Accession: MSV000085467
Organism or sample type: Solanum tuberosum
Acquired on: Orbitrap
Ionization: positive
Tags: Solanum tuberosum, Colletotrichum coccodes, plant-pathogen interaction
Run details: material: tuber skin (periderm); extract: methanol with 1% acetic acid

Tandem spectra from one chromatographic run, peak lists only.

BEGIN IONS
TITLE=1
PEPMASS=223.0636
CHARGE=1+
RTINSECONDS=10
52.0723 85
68.0356 94
86.9969 138
105.0403 126
120.0518 108
126.0518 107
138.9365 104
207.0309 125
223.0634 999
END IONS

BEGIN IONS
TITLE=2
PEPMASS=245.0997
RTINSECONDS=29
71.9792 51
113.9639 111
128.9505 67
131.9745 58
181.0970 71
183.2227 66
184.7876 55
191.7819 60
245.0993 999
END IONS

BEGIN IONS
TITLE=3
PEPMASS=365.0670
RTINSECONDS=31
185.0417 425
203.0522 999
365.0648 230
END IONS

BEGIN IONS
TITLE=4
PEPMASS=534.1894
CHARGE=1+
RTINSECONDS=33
56.9655 230
120.0807 209
166.0859 152
176.0378 35
178.0537 233
183.0322 33
194.0487 30
196.0641 184
204.0330 45
222.0430 583
237.0273 32
240.0537 612
351.1007 39
369.1113 999
387.1227 137
END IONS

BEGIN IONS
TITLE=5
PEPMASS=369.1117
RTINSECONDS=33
56.9656 719
120.0807 67
166.0865 30
167.0380 46
176.0384 118
177.0543 53
178.0537 430
183.0326 68
192.0327 27
194.0484 87
196.0641 376
201.0434 89
204.0331 54
222.0432 764
226.0386 27
240.0536 856
351.0989 37
369.1115 999
END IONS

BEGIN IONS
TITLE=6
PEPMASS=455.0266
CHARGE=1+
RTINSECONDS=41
117.0335 34
135.0440 108
145.0288 118
163.0390 999
164.0427 53
234.9688 120
252.9792 314
276.9786 74
302.9953 68
326.9946 33
330.9892 80
363.0151 62
373.0012 36
391.0107 40
409.0215 273
END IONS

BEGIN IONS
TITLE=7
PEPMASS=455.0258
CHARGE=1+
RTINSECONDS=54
135.0441 106
145.0284 122
163.0388 999
164.0426 33
234.9690 106
252.9789 213
276.9777 34
317.0829 37
319.0808 42
330.9886 58
335.0939 57
363.0150 44
391.0099 41
409.0213 213
419.0066 40
END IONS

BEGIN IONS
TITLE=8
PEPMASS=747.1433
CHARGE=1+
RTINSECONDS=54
56.9657 77
117.0333 53
135.0441 68
143.0016 67
145.0281 81
161.0121 112
163.0388 999
170.9963 56
187.0275 52
189.0079 77
203.0222 53
205.0024 53
213.0052 58
218.9969 81
231.0189 49
237.0068 474
255.0169 423
273.0278 530
287.0223 40
290.2574 38
315.0157 71
323.0447 41
333.0276 42
347.0432 42
349.0585 42
367.0342 46
375.0367 50
389.8857 38
393.0481 196
411.0604 230
429.0714 403
432.4685 35
555.0799 57
573.0868 40
729.1339 79
747.1430 839
END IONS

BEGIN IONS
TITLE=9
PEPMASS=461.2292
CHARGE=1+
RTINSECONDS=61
72.0812 30
106.9804 31
115.0871 45
117.0335 66
137.0595 50
145.0282 534
149.0592 53
177.0544 999
179.0698 68
413.9875 34
461.2296 190
END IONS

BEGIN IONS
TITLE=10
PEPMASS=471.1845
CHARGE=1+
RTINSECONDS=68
54.0298 45
56.0814 45
56.9656 104
84.9603 53
98.9757 986
116.9861 958
124.9916 51
134.9963 397
143.0015 106
145.9823 51
158.9967 314
161.0124 86
162.9915 109
177.0070 515
189.1268 53
234.0861 118
237.0790 71
245.0848 90
255.0899 49
263.0948 791
265.0231 74
281.1057 691
291.0888 93
299.1169 78
305.1059 909
323.1163 999
341.1273 247
365.1265 362
370.3048 48
400.7074 52
425.1468 627
443.1574 206
END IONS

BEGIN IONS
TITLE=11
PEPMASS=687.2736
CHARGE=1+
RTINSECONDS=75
91.9637 16
98.8862 10
113.0211 26
177.0546 13
185.0424 44
202.0164 10
203.0532 30
205.0473 33
299.1372 36
327.1313 165
328.1393 59
329.1469 123
355.1644 14
361.3208 10
477.1985 67
507.2139 30
687.2737 999
END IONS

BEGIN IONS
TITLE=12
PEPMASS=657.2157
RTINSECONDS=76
91.9698 45
113.0022 45
205.0471 999
330.3098 50
500.3463 43
627.2014 144
657.2147 879
END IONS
